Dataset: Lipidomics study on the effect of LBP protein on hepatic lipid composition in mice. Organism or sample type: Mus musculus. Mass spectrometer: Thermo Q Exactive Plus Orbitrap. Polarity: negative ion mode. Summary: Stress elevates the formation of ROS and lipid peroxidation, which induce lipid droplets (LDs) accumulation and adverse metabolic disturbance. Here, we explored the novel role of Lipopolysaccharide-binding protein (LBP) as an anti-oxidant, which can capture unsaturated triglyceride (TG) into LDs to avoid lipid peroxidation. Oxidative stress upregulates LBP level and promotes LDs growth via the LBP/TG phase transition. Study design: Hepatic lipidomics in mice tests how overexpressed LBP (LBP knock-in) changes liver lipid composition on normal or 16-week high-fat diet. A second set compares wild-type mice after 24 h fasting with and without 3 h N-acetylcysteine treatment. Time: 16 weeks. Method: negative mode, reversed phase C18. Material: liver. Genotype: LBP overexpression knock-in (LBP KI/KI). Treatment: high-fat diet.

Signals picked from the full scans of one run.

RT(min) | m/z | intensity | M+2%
12.11 | 514.817 | 3.7e4 | -
12.11 | 298.885 | 3.5e4 | -
12.13 | 738.486 | 6.7e4 | -
12.13 | 672.856 | 5.8e4 | -
12.13 | 730.819 | 3.6e4 | -
12.15 | 1213.759 | 5.8e4 | -
12.15 | 568.836 | 4.9e4 | -
12.15 | 724.801 | 4.4e4 | -
12.15 | 537.897 | 4.3e4 | -
12.15 | 536.819 | 4.3e4 | -
12.15 | 589.898 | 4.0e4 | -
12.15 | 885.545 | 3.8e4 | -
12.15 | 262.767 | 3.8e4 | -
12.15 | 515.893 | 3.6e4 | -
12.18 | 706.460 | 1.6e5 | -
12.18 | 624.554 | 7.5e4 | -
12.18 | 512.875 | 6.4e4 | -
12.18 | 796.582 | 5.8e4 | -
12.18 | 588.822 | 5.2e4 | -
12.18 | 521.910 | 5.1e4 | -
12.18 | 432.862 | 3.9e4 | -
12.18 | 604.806 | 3.7e4 | -
12.18 | 786.839 | 3.6e4 | -
12.18 | 380.860 | 3.6e4 | -
12.20 | 1092.298 | 4.4e4 | -
12.20 | 352.910 | 3.6e4 | -
12.22 | 211.881 | 2.3e5 | -
12.22 | 384.860 | 1.5e5 | -
12.22 | 444.888 | 8.1e4 | -
12.22 | 556.878 | 7.3e4 | -
12.22 | 300.900 | 6.7e4 | -
12.22 | 822.598 | 5.3e4 | -
12.22 | 672.792 | 4.4e4 | -
12.22 | 1067.534 | 3.7e4 | -
12.24 | 778.572 | 2.5e5 | -
12.24 | 728.557 | 2.2e5 | -
12.24 | 442.891 | 1.9e5 | -
12.24 | 666.837 | 1.1e5 | -
12.24 | 872.678 | 8.1e4 | -
12.24 | 846.559 | 7.9e4 | -
12.24 | 624.865 | 7.1e4 | -
12.24 | 734.824 | 6.5e4 | -
12.24 | 252.776 | 6.4e4 | -
12.24 | 240.927 | 6.3e4 | -
12.24 | 420.903 | 5.6e4 | -
12.24 | 796.543 | 5.3e4 | -
12.24 | 660.820 | 5.2e4 | -
12.24 | 469.910 | 5.2e4 | -
12.24 | 472.914 | 4.6e4 | -
12.24 | 296.888 | 4.3e4 | -
12.24 | 400.845 | 4.2e4 | -
12.24 | 648.850 | 3.9e4 | -
12.24 | 534.826 | 3.6e4 | -
12.27 | 306.917 | 2.6e5 | -
12.27 | 582.878 | 2.3e5 | -
12.27 | 510.878 | 1.9e5 | -
12.27 | 362.939 | 1.7e5 | -
12.27 | 598.850 | 1.7e5 | -
12.27 | 650.865 | 1.4e5 | -
12.27 | 504.862 | 1.1e5 | -
12.27 | 322.902 | 1.1e5 | -
12.27 | 508.873 | 9.1e4 | -
12.27 | 646.853 | 8.8e4 | -
12.27 | 724.869 | 8.0e4 | -
12.27 | 333.936 | 7.9e4 | -
12.27 | 398.852 | 6.7e4 | -
12.27 | 404.927 | 6.3e4 | -
12.27 | 692.852 | 6.3e4 | -
12.27 | 714.840 | 6.3e4 | -
12.27 | 566.834 | 6.2e4 | -
12.27 | 580.863 | 6.0e4 | -
12.27 | 401.923 | 5.3e4 | -
12.27 | 792.856 | 5.0e4 | -
12.27 | 385.936 | 4.9e4 | -
12.27 | 728.808 | 4.4e4 | -
12.27 | 560.883 | 3.9e4 | -
12.27 | 394.850 | 3.9e4 | -
12.27 | 265.949 | 3.9e4 | -
12.27 | 254.773 | 3.8e4 | -
12.27 | 454.844 | 3.7e4 | -
12.27 | 682.816 | 3.7e4 | -
12.27 | 463.878 | 3.7e4 | -
12.27 | 574.847 | 3.7e4 | -
12.27 | 460.822 | 3.5e4 | -
12.29 | 374.904 | 1.9e5 | -
12.29 | 640.837 | 8.3e4 | -
12.29 | 644.847 | 5.5e4 | -
12.29 | 472.831 | 4.7e4 | -
12.29 | 740.843 | 4.2e4 | -
12.29 | 550.860 | 4.0e4 | -
12.29 | 425.863 | 3.5e4 | -
12.29 | 207.101 | 3.5e4 | -
12.31 | 846.663 | 1.8e5 | -
12.31 | 814.637 | 1.0e5 | -
12.31 | 836.632 | 8.1e4 | -
12.31 | 718.852 | 6.8e4 | -
12.31 | 928.570 | 5.5e4 | -
12.34 | 834.619 | 1.9e5 | -
12.34 | 279.855 | 4.7e4 | -
12.34 | 805.618 | 4.5e4 | -
